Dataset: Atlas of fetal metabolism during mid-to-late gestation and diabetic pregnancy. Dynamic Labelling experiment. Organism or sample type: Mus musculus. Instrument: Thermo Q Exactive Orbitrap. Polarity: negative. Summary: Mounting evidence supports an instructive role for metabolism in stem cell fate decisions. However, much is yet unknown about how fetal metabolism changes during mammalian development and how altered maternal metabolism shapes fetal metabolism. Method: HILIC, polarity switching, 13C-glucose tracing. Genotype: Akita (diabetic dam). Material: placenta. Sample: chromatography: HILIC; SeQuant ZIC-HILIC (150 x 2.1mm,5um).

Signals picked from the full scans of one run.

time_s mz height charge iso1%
312 169.000 4.3e4 - -
312 241.093 3.9e4 - -
312 211.038 2.2e4 - -
312 175.060 1.9e4 - -
312 252.065 1.8e4 - -
312 409.929 1.7e4 - -
312 187.933 1.5e4 - -
312 126.054 1.5e4 - -
312 264.059 1.3e4 - -
312 447.783 1.3e4 - -
312 116.962 9.8e3 - -
315 242.077 2.0e5 1 10
315 270.064 1.6e5 - -
315 520.727 2.7e4 - -
315 145.049 2.4e4 - -
315 455.095 2.2e4 - -
315 229.047 2.1e4 - -
315 391.817 2.0e4 - -
315 94.982 1.7e4 - -
315 343.957 1.4e4 - -
315 446.095 1.1e4 - -
315 277.183 1.1e4 - -
315 133.050 1.1e4 - -
315 162.906 9.8e3 - -
315 229.070 8.3e3 - -
319 153.029 2.0e5 - -
319 391.569 1.8e5 2 30
319 342.824 1.5e5 - -
319 784.147 1.4e5 1 33
319 398.790 9.2e4 - -
319 216.027 6.2e4 - -
319 255.087 3.6e4 - -
319 172.036 3.5e4 - -
319 265.043 3.5e4 - -
319 262.877 2.6e4 - -
319 602.673 2.6e4 - -
319 127.038 2.6e4 - -
319 407.790 2.4e4 - -
319 400.789 2.4e4 - -
319 183.040 2.3e4 - -
319 280.033 2.3e4 - -
319 325.845 2.2e4 - -
319 135.023 2.0e4 - -
319 341.145 1.8e4 - -
319 466.759 1.4e4 - -
319 384.815 1.4e4 - -
319 283.068 1.3e4 - -
319 135.033 1.3e4 - -
319 260.128 1.1e4 - -
319 218.983 1.1e4 - -
322 480.735 6.1e4 - -
322 202.082 4.9e4 - -
322 281.017 4.6e4 - -
322 536.701 2.9e4 - -
322 423.764 1.6e4 - -
322 124.050 1.4e4 - -
322 522.725 1.4e4 - -
322 463.756 1.3e4 - -
322 538.698 1.3e4 - -
322 88.002 1.2e4 - -
322 224.082 1.1e4 - -
325 358.798 1.7e5 - -
325 222.884 1.5e5 - -
325 414.764 8.5e4 - -
325 285.853 6.6e4 3 47
325 496.709 5.5e4 - -
325 258.181 5.5e4 - -
325 254.932 5.3e4 - -
325 252.934 5.1e4 - -
325 360.796 5.1e4 - -
325 278.851 5.0e4 - -
325 344.822 3.0e4 - -
325 430.738 3.0e4 - -
325 376.770 2.8e4 - -
325 341.819 2.6e4 - -
325 320.842 2.6e4 - -
325 138.969 2.5e4 - -
325 416.762 2.5e4 - -
325 482.733 2.4e4 - -
325 498.707 2.4e4 - -
325 125.958 2.4e4 - -
325 512.683 2.4e4 - -
325 618.647 2.2e4 - -
325 270.848 1.7e4 - -
325 552.675 1.6e4 - -
325 287.851 1.5e4 - -
325 158.949 1.4e4 - -
325 303.965 1.3e4 - -
325 120.995 1.0e4 - -
329 150.041 2.0e5 - -
329 292.826 1.5e5 - -
329 374.771 8.1e4 - -
329 214.107 7.1e4 - -
329 103.002 6.6e4 - -
329 277.085 5.3e4 - -
329 143.045 5.0e4 - -
329 163.023 4.8e4 - -
329 133.012 3.9e4 - -
329 114.018 3.4e4 - -
329 294.825 3.3e4 - -
329 187.996 3.1e4 - -
329 194.907 3.0e4 - -
329 357.793 1.8e4 - -
329 174.112 1.5e4 - -
329 161.951 1.2e4 - -
329 315.040 1.1e4 - -
329 245.035 1.1e4 - -
329 436.772 9.0e3 - -
332 174.039 1.1e5 - -
332 273.988 8.5e4 - -
332 258.014 8.1e4 - -
332 348.085 6.0e4 - -
332 355.933 5.7e4 - -
332 339.959 5.6e4 - -
332 160.060 4.8e4 - -
332 141.979 4.4e4 - -
332 233.076 3.6e4 - -
332 432.730 2.9e4 - -
332 334.811 2.2e4 - -
332 268.104 2.2e4 - -
332 164.056 2.0e4 - -
332 98.947 1.6e4 - -
336 163.038 1.3e5 - -
336 294.818 1.1e5 - -
336 164.037 1.0e5 - -
336 296.816 6.2e4 - -
336 119.049 4.9e4 - -
336 278.844 4.4e4 - -
336 258.055 3.9e4 - -
336 269.054 3.7e4 - -
336 194.067 3.5e4 - -
336 196.899 2.6e4 - -
336 417.178 2.2e4 - -
336 280.842 1.7e4 - -
339 256.058 1.1e5 - -
339 212.873 9.6e4 - -
339 187.107 9.1e4 - -
339 189.002 8.1e4 - -
339 245.113 6.1e4 - -
339 166.012 3.8e4 - -
339 214.870 3.8e4 - -
339 118.950 3.2e4 - -
339 152.994 2.1e4 - -
339 216.862 1.9e4 - -
339 258.074 1.7e4 - -
342 75.007 1.3e5 - -
342 168.017 1.1e5 - -
342 124.014 9.3e4 - -
342 208.961 7.4e4 - -
342 172.984 6.5e4 - -
342 248.956 6.2e4 - -
342 156.906 5.9e4 - -
342 197.021 5.2e4 - -
342 232.092 3.9e4 - -
342 136.890 3.5e4 - -
342 362.101 2.6e4 - -
342 191.055 2.4e4 - -
342 214.865 2.2e4 - -
342 308.766 2.2e4 - -
342 224.012 2.1e4 - -
342 131.033 2.1e4 - -
342 76.957 2.0e4 - -
342 136.861 2.0e4 - -
345 96.968 1.8e5 - -
345 196.063 1.5e5 - -
345 182.833 1.5e5 - -
345 149.044 1.2e5 - -
345 208.933 1.2e5 - -
345 248.053 9.8e4 - -
345 226.011 9.8e4 - -
345 96.921 9.7e4 - -
345 102.018 9.4e4 - -
345 174.877 8.9e4 - -
345 98.965 7.5e4 - -
345 115.947 7.2e4 - -
345 132.866 6.3e4 - -
345 74.960 4.7e4 - -
345 135.034 4.2e4 - -
345 173.080 3.1e4 - -
345 228.008 3.1e4 - -
345 241.983 2.3e4 - -
348 310.792 1.7e5 - -
348 228.847 1.6e5 - -
348 136.921 1.2e5 - -
348 312.790 1.0e5 - -
348 187.987 9.9e4 - -
348 191.066 9.5e4 - -
348 230.844 7.9e4 - -
348 131.045 5.5e4 - -
348 187.036 4.9e4 - -
348 272.837 3.9e4 - -
348 99.935 3.5e4 - -
348 189.984 3.3e4 - -
348 156.101 1.1e4 - -
351 282.998 1.5e5 - -
351 332.124 3.1e4 - -
351 304.065 2.9e4 - -
351 168.080 1.9e4 - -
355 260.879 1.7e5 - -
355 285.853 1.7e5 - -
